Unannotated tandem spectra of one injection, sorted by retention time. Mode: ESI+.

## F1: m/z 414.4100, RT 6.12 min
strong (>30%): 397.4263 396.4212
medium (5-30%): 399.9988 379.9650 379.4131 352.3987 335.2628 331.2639 327.9610 326.9643 289.2542 247.0444 160.9696 133.0858

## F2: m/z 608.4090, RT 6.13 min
strong (>30%): 355.0689 309.0900
medium (5-30%): 461.9457 425.1912 370.8187 326.9652 281.0457 268.0036 267.0392 266.9986 221.0820 207.1088 133.0820 90.0648

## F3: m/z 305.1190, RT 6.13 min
strong (>30%): 265.2535 265.1736 265.0705 184.8940 184.8820 156.8906
medium (5-30%): 303.2550 288.1885 287.1081 266.0947 263.2330 157.8862 149.0195 121.0278

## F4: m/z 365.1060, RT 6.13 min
strong (>30%): 327.0776 300.9232 258.9150
medium (5-30%): 328.0714 326.9728 326.9564 323.1805 319.2691 269.9417 252.9433 243.0990 239.1559 226.8734 199.0641

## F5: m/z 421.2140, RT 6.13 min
strong (>30%): 403.3473 366.1585 341.1586 336.1151 321.1414 299.1445
medium (5-30%): 415.2082 382.3937 382.1798 374.2969 363.3552 363.1692 309.0758 123.1148

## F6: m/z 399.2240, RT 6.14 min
strong (>30%): 383.4092 382.3991 364.3950 327.2906 315.8214 283.2656 283.2523 260.0677 219.9885 117.9672 105.0734
medium (5-30%): 309.1812 282.1824 115.9635

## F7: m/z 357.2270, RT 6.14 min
strong (>30%): 342.0187 340.3939 340.3100 319.2278 317.2032 256.8665 235.8495 233.8473 231.0309 217.8644 216.8642 215.8627 172.1145 88.0233

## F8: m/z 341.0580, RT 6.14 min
strong (>30%): 301.0720 241.8858
medium (5-30%): 325.2889 304.0673 303.0914 302.0764 295.2037 261.8780 233.8824 218.8884 215.8765 215.8628 121.0671 98.9692

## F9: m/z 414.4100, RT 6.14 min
strong (>30%): 396.4170
medium (5-30%): 398.4229 397.4229 378.4059 366.4113 362.9688 352.3967 295.9338 197.0513
weak (<5%): 400.9814 377.3357 367.1984 162.0477 88.9702

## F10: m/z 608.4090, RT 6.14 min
strong (>30%): 562.5162 476.2669 460.9504 355.0667 309.0934 282.2915 236.1281 204.0853 133.0891 90.0682
medium (5-30%): 490.0659 308.2943 289.1392 73.0286

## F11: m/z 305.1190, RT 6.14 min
strong (>30%): 287.2344 265.1418 253.1854 241.1874 222.8545 186.8841 184.8865 157.8864 156.8848 122.1020 107.0820
medium (5-30%): 291.2757 265.0646 193.0501

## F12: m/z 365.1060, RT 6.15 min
strong (>30%): 336.2883 327.0797 326.9642 326.3474 199.0093
medium (5-30%): 327.9914 325.2103 325.0637 226.8833 224.8695 201.0189 170.0018 161.1313 121.0263

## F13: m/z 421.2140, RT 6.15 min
strong (>30%): 421.2122 382.3931
medium (5-30%): 404.3378 383.3996 378.4102 365.1383 338.1620 324.9114 321.1429 303.8720 298.9181 293.0261 154.0660 102.0655

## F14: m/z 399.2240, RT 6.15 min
strong (>30%): 382.4053 317.8169 283.2662 115.9652
medium (5-30%): 380.9966 360.0956 318.7980 316.8132 315.8150 279.1126 270.9055 219.9971 117.9605 98.9888

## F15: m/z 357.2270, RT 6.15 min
strong (>30%): 338.2222 320.2487 318.2081 317.0756 255.8705 235.8525 216.8683 215.8662
medium (5-30%): 311.1175 291.0373 256.8987 256.8640 254.8667 235.8361

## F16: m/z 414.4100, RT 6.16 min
strong (>30%): 397.4265 396.4189
medium (5-30%): 401.0015 379.0690 378.4150 366.4081 331.7032 328.9552 327.9668 326.9637 324.3178 309.9464 283.0830 173.0868

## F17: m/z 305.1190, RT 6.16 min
strong (>30%): 267.0004 265.0243 222.8658 193.0991 193.0463 184.8865 156.8814
medium (5-30%): 290.1734 265.0807 223.8547 213.0519 156.8923 149.9673 147.1181

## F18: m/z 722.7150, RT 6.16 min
strong (>30%): 380.3155
medium (5-30%): 439.3984 439.3797 381.3201
weak (<5%): 440.3929

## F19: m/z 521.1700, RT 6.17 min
strong (>30%): 521.1625
medium (5-30%): 504.3318 462.9395 399.1282 291.0387 135.1136
weak (<5%): 481.0486 397.1412 321.0303 300.1863 257.2487 149.0107 89.0607 73.0302

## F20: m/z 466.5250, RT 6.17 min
strong (>30%): 459.8155 453.1797 452.2810 429.4919 424.4441 379.2691 346.7891 345.8054 342.1844 328.2789 245.8912 189.0901 159.0035 155.0219

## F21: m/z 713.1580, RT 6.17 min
strong (>30%): 608.9769 551.4971 497.7402 393.0684 147.0634
medium (5-30%): 615.8083 611.9819 475.0104 474.9933 297.1870 281.0570 148.0645 89.0603 80.0548

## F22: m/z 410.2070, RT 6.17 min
strong (>30%): 396.3959 387.2711 382.7257 370.2520 369.3945 368.3884 327.1522 219.2085 201.0442 163.1527 163.1449 155.0681 109.1006 107.0855

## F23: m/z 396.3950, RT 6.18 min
strong (>30%): 355.2283 315.8153 115.9652
medium (5-30%): 375.2787 366.4071 317.8138 317.8023 316.8020 315.8341 254.8676 241.1201 203.0827 194.0657 74.9359

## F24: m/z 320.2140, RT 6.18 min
strong (>30%): 282.0607 281.0486 241.8869 213.8946
medium (5-30%): 303.1359 282.2117 280.0888 240.8887 200.8752 200.8624 199.8608 177.9121 171.8712 105.0609

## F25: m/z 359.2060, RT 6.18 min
strong (>30%): 341.0190 339.7296 320.3067 320.2645 320.0408 319.2377 303.2272 281.0241 261.1838 237.8376 217.8550 207.0150 185.0565 158.9758

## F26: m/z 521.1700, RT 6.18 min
strong (>30%): 503.3222 458.1817 449.1483 440.1535 438.8153 406.9053 359.7312 351.8841 294.0945 223.1161 201.0218 133.0863 95.0875 81.0723

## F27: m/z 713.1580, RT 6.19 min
strong (>30%): 609.9929 609.0031 608.9761 548.5769 537.6637 536.9766 534.9590 520.9269 474.9931 473.2991 307.2586 281.0475 221.0842 147.0646

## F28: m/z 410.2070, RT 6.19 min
strong (>30%): 396.4161 369.3991 368.3917 368.3014 354.3257 292.9330 282.1176 269.8861 215.0274 207.2010 191.1764 107.0872 95.0889 81.0706

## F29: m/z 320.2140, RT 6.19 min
strong (>30%): 281.0504
medium (5-30%): 283.0488 282.0491
weak (<5%): 266.9983 265.0175 241.8889 240.8872 213.8883 184.1753 163.0728 161.0577

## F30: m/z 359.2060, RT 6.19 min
strong (>30%): 342.0126 331.9862 320.2488 304.2155 303.1984 291.0320 280.0185 235.8578 227.2246 219.1362 217.8596 191.0642 175.1157 147.0832

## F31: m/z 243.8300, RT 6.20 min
strong (>30%): 207.0307
medium (5-30%): 242.2927 242.1853 229.0723 227.1028 225.0412 207.2149 205.1218 201.0427 188.1228 112.9339 107.0879 107.0618
weak (<5%): 91.0484

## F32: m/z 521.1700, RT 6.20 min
strong (>30%): 521.1625
medium (5-30%): 485.1045 439.1478 415.2434 352.0193 282.2857 184.0685 133.0855
weak (<5%): 389.2374 382.1654 374.9805 203.1090 155.0673 81.0698

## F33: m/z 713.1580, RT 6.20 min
strong (>30%): 609.9940 608.9976 608.9731 508.3666 477.1880 475.0081 400.9860 320.3244 299.0615 221.0814 213.1181 208.0265 147.0648 133.0862

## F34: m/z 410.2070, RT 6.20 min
strong (>30%): 400.9834 396.4233 370.1761 368.3845 364.8773 327.1997 327.1395 326.8921 287.7994 257.1029 256.9124 231.2066 163.1546 149.1347

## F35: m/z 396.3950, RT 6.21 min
strong (>30%): 382.4155 315.8118 315.1510 254.8711 115.9640
medium (5-30%): 366.4044 341.0187 317.8078 312.3277 255.8602 254.8813 164.8736 117.9621 98.9783

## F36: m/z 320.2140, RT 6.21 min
strong (>30%): 281.0477
medium (5-30%): 283.0475 282.0571 282.0397 281.1205 241.8888 180.9612 157.9852
weak (<5%): 266.9950 265.0153 213.8874 212.8879 172.8631 98.9630

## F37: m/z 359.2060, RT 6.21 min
strong (>30%): 345.1536 341.0260 322.0833 321.2165 320.2492 319.2103 307.7094 231.9628 221.1252 218.0544 217.8742 217.8577
medium (5-30%): 343.1773 235.8727

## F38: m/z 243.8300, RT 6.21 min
strong (>30%): 242.2878 207.0325 165.8718 111.0422
medium (5-30%): 226.0773 225.0402 205.1224 201.0217 199.0731 163.0028 160.9949 149.1297 131.1654 124.0888

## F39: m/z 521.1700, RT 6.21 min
strong (>30%): 481.0034 466.7226 438.1660 370.3990 352.8680 350.8840 314.7360 295.3246 281.0522 249.1226 237.0520 148.0891 133.0883 95.0834

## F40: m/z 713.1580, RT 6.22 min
strong (>30%): 711.2415 694.9254 694.8159 609.0137 608.9755 563.8083 534.9617 474.9981 400.9751 341.0120 265.0820 221.0852 207.0321 147.0689

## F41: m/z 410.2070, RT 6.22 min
strong (>30%): 396.4171 392.2165 391.2094 380.7305 370.7972 363.3104 287.7957 287.2684 241.0654 237.9258 175.0256 163.1501 154.9973 149.0202

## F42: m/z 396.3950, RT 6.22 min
strong (>30%): 355.1116 315.8195 315.8051 115.9640
medium (5-30%): 366.4028 355.1554 341.0243 316.8166 312.8512 273.0107 254.8679 237.1527 213.1650 210.9029

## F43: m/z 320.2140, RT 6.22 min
strong (>30%): 320.2132 281.0500
medium (5-30%): 283.0504 282.2800 282.0652 282.0484 279.1024 241.8861 240.8891 224.9876 213.8934 199.8606 189.8799 152.9607

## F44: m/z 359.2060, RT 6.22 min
strong (>30%): 359.2039 338.2220 319.9384 318.2379 317.2079 309.8425 294.9646 262.7901 217.8621 187.9094 128.9955
medium (5-30%): 319.2114 293.0334 160.9736

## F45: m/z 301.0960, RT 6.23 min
strong (>30%): 282.0528 261.2300 247.1020 220.1708 215.8688 183.9351 146.0945 117.9625 88.0176
medium (5-30%): 284.0409 262.2188 255.1608 217.8855 201.1353

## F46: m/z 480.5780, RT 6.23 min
strong (>30%): 465.2412 462.9381 441.2991 400.1024 367.2927 322.0161 312.1232 298.8200 286.9538 270.9409 244.9321 215.1286 148.0183 134.0929

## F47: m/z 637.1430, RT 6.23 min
strong (>30%): 635.4241 534.9712 517.7106 467.7176 461.9460 460.9604 438.3216 341.0092 283.2609 281.0421 255.2298 152.9426 149.0481 133.0851

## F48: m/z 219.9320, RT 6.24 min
strong (>30%): 207.0314 205.1915 203.2171 183.0168 165.0904 141.0099 140.9601 137.9893 137.9642 135.9697 135.9273 122.0580 97.9692 91.0599

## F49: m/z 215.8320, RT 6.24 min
strong (>30%): 176.1046 161.0596 135.9234 133.9297
medium (5-30%): 201.0396 197.0620 174.1549 173.0558 161.1312 135.1180 133.9460 94.8911 92.9040 91.0573

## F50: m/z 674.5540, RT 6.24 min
strong (>30%): 658.6190 658.5774 636.4704 629.6481 527.2254 522.7748 522.7235 441.1390 397.3319 309.2814 189.1237 165.0279 102.0701 73.0336

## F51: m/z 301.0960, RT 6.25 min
strong (>30%): 283.0449 282.0528 261.1648 261.0323 235.1231 219.8818 218.8869 217.8893 217.8765 205.0891 196.0672 187.8775 157.1130 121.0084

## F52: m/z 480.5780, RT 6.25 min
strong (>30%): 464.2240 463.9413 459.3056 441.2914 437.1601 420.4791 398.1132 380.3737 357.7210 210.0641 139.1032 133.0845
medium (5-30%): 312.7866 113.0688

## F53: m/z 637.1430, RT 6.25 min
strong (>30%): 621.3153 619.5741 534.9703 352.2886 283.2655 282.0229 133.0871
medium (5-30%): 577.2821 527.2701 460.9488 445.1299 343.0052 297.2923 147.0654

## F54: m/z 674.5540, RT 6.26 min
strong (>30%): 658.5579 513.1280 398.1242 377.3131 351.2955 261.0264 166.0928 115.0898
medium (5-30%): 638.3764 520.9372 474.0497 395.3238 371.1610 97.1058

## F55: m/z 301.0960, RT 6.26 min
strong (>30%): 282.0511 261.1087 222.1119 217.8938 184.9830 183.9290 117.9554 88.0190
medium (5-30%): 274.1358 261.1808 217.8824 189.8876 176.8572 89.0662

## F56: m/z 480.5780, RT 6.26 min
strong (>30%): 471.2350 443.2525 398.1230 379.1900 366.1701 357.7192 355.0899 352.3308 227.2044 153.1357 133.0888 133.0801 121.0682 89.0601

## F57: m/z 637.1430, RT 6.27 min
strong (>30%): 621.3013 534.9807 283.2616
medium (5-30%): 623.0465 611.8873 583.2231 549.9923 500.8012 415.0296 400.9817 347.0016 282.2810 221.0849 194.0594

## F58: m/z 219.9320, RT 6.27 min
strong (>30%): 218.0120 207.0251 203.1432 185.1319 140.9647 137.9836 137.9616 135.9759 135.1173 96.9747 96.9626 86.1019
medium (5-30%): 150.0372 109.1027

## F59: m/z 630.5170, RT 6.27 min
strong (>30%): 602.0414 534.8246 530.8788 386.1675 367.1383 357.0464 349.1794 309.0949 293.1444 289.1153 177.1323 173.1016 133.0887 73.0287

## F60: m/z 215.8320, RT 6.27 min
strong (>30%): 170.0964 135.9283 133.9329
medium (5-30%): 201.0427 176.1066 174.1398 145.0894 144.0610 142.0587 137.9717 132.0437 114.9880 100.9638 79.0508

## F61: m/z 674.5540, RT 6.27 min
strong (>30%): 658.5623 648.7066 512.1342 435.2617 416.2771 395.3278 377.3289 377.3114 257.2154 240.2467 237.0735 207.0159 87.0447 69.0289

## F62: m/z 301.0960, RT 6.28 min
strong (>30%): 287.1128 261.1265 234.1356 219.8845 218.8857 217.8939 217.8831 203.8737 200.8680 185.1223 171.8480 107.0891 88.0241 76.9347

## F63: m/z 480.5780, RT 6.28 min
strong (>30%): 328.9676 227.1996
medium (5-30%): 463.9454 462.9569 441.3212 441.3009 310.1031 283.1718 239.1530 215.1771 177.1133 170.9998 133.0880 81.0725

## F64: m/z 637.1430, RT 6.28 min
strong (>30%): 622.2993 621.3017 619.0790 546.0824 535.9661 534.9960 534.9643 342.3824 300.2926 283.2715 283.2607 257.8409 149.0430 87.0436

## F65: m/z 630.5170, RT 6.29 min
strong (>30%): 573.0996 549.3507 522.2817 433.4407 309.0979 289.1313 283.2605 177.1122 173.0971 133.0888
medium (5-30%): 404.1117 215.1078 201.1551 89.0592

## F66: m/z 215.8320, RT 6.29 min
strong (>30%): 135.9330 133.9319 100.0281
medium (5-30%): 213.1367 203.1498 201.0463 200.1278 200.1056 178.9500 178.0241 141.0145 141.0073 122.9776 98.9569

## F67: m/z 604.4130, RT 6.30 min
strong (>30%): 263.1633 177.1276
medium (5-30%): 264.1689 207.1015 178.1305 163.0739 121.0646 87.0445
weak (<5%): 208.1062 122.0681

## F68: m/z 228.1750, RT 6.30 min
strong (>30%): 228.1720 189.0887 148.0903 141.9855 103.9609 95.0882
medium (5-30%): 208.0840 190.0135 143.0872 119.9754 101.9636 100.9574

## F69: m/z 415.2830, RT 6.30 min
strong (>30%): 396.4203 328.9592 327.9667 326.9618
medium (5-30%): 400.9877 400.9682 398.9968 397.4081 396.8298 378.4065 375.2054 375.1204 291.2021 202.9850

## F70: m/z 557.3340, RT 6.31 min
strong (>30%): 524.2043 519.1881 518.1000 456.1873 434.7244 428.2322 327.1990 311.3010 311.2910 310.1902 299.1566 177.1188 133.0843 117.0876

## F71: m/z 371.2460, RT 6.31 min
strong (>30%): 355.0691 267.0016
medium (5-30%): 357.0817 356.0621 355.1874 330.9590 310.2147 273.8447 267.9884 243.9363 190.1650 155.9953 89.0599 73.0464

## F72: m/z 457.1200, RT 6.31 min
strong (>30%): 416.0361 415.0323 411.1665 400.9759 375.0274 354.9222 327.0547 326.9588 285.0947 278.8248 243.8756 237.0765 177.1152 120.9673

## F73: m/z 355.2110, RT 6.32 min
strong (>30%): 338.3265 318.0112 311.1050 256.8889 256.8709 254.8674 215.8598
medium (5-30%): 341.0145 313.1527 284.9359 259.9547 233.8544 218.0511 180.0692

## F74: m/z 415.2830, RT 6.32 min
strong (>30%): 405.1982 400.9803 396.4195 377.2759 366.4113 327.9600 326.9492 309.0835 304.1024 284.1845 205.8643 157.0872 98.9720 70.0815

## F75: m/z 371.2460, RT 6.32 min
strong (>30%): 356.0831 355.0777 355.0610 268.9999 267.9972 266.9999 259.1681 219.8549 189.1293 121.0265
medium (5-30%): 318.2508 299.0474 261.2244 121.0669

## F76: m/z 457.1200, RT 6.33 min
strong (>30%): 448.2378 411.1520 400.9711 378.9054 377.1809 377.0073 374.7090 343.3817 339.3283 326.9646 242.0470 155.0716 154.1226 137.0152

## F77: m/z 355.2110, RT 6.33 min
strong (>30%): 311.1056 254.8676 215.8663 164.8728
medium (5-30%): 337.2082 317.2183 312.1133 311.1207 301.2682 261.1788 256.9067 217.8665 165.8730 143.9575

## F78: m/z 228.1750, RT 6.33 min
strong (>30%): 228.1741 203.1457 190.1064 189.0944 171.1282 159.1239 142.9803 107.0577 103.9616 101.9661 100.9559 83.0872 80.0507
medium (5-30%): 148.0864

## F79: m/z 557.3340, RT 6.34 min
strong (>30%): 520.3035 497.3510 311.2939
medium (5-30%): 538.5099 495.3346 451.3797 421.2477 410.2391 394.7059 373.1828 342.7234 306.9607 299.1580 161.1341

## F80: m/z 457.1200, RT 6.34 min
strong (>30%): 457.1150 429.3757 411.1667 158.0708
medium (5-30%): 440.3773 439.2802 419.0575 417.1522 370.9683 342.2481 301.1355 295.2100 285.0956 102.0684

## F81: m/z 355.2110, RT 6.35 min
strong (>30%): 311.1091 254.8704
medium (5-30%): 355.2081 341.2871 318.3034 296.3059 283.1775 256.8859 253.9269 234.8602 215.8617 177.1329 164.8804 133.1046

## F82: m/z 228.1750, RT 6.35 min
strong (>30%): 189.0803 154.0834 134.0997 104.9653 101.9661 100.9726 100.9610
medium (5-30%): 211.1245 169.1093 155.0888 148.0874 141.9826 135.0948 108.0505

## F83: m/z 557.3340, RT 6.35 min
strong (>30%): 557.3257 311.2895
medium (5-30%): 540.3359 518.5043 505.4544 425.3272 422.2419 412.0284 405.3779 299.1656 297.2735 264.2364 243.1237 89.0588

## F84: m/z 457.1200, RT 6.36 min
strong (>30%): 443.0837 426.7440 411.1621 382.0469 366.9215 352.1113 324.1284 317.7872 311.1133 291.1540 286.1040 285.0955 275.0115 89.0613

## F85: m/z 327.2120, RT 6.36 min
strong (>30%): 245.8803 244.8852 243.8848 217.8859 216.8889 215.8906
medium (5-30%): 285.2975 246.8817 219.8865 204.8553 202.8546 117.9549 115.9642 100.9581

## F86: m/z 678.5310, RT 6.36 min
strong (>30%): 661.4551 395.3138 380.3282 379.3286 291.2339 248.2069 247.2100 89.0608
medium (5-30%): 608.9774 553.7706 536.9863 377.3228 264.2635 133.0854

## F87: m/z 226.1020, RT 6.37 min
strong (>30%): 99.9685
medium (5-30%): 226.1002 207.0345 189.0966 185.0000 148.0832 144.0895 141.9797 139.9800 134.0971 101.9632 100.1080 98.9670 98.9596

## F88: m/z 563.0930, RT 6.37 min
strong (>30%): 546.3479 480.5786 476.9979 474.9942 461.9548 460.9784 460.9503 442.7977 441.8007 225.0381 147.0667 103.0383
medium (5-30%): 441.8267 409.9626

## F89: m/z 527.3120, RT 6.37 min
strong (>30%): 527.3046
medium (5-30%): 398.2251 269.1470
weak (<5%): 482.2697 454.2286 453.2334 399.2285 324.1508 310.1709 270.1526

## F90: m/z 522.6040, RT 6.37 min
strong (>30%): 481.5505 282.0499 281.0575 281.0443 224.0661 223.0600 207.0285 183.0518 177.1096
medium (5-30%): 504.8372 482.2371 184.0784 175.1517 69.0746

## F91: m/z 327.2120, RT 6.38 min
strong (>30%): 245.8794 243.8854 217.8851 215.8893
medium (5-30%): 285.2970 247.8780 246.8801 244.8839 218.8875 216.8918 204.8535 176.8594 174.8622 100.9558

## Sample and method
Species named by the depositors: Lecanicillium psalliotae
Mass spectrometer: Xevo TQ MS
Study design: Pure cultures of the hyperparasitic fungus Lecanicillium psalliotae were grown on different solid substrates (oats, brown rice, white rice, coffee) to compare their metabolite profiles. Runs include blanks and a pooled QC.
Strain: H35
Dataset: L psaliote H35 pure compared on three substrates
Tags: Hyperparasite fungi
Accession: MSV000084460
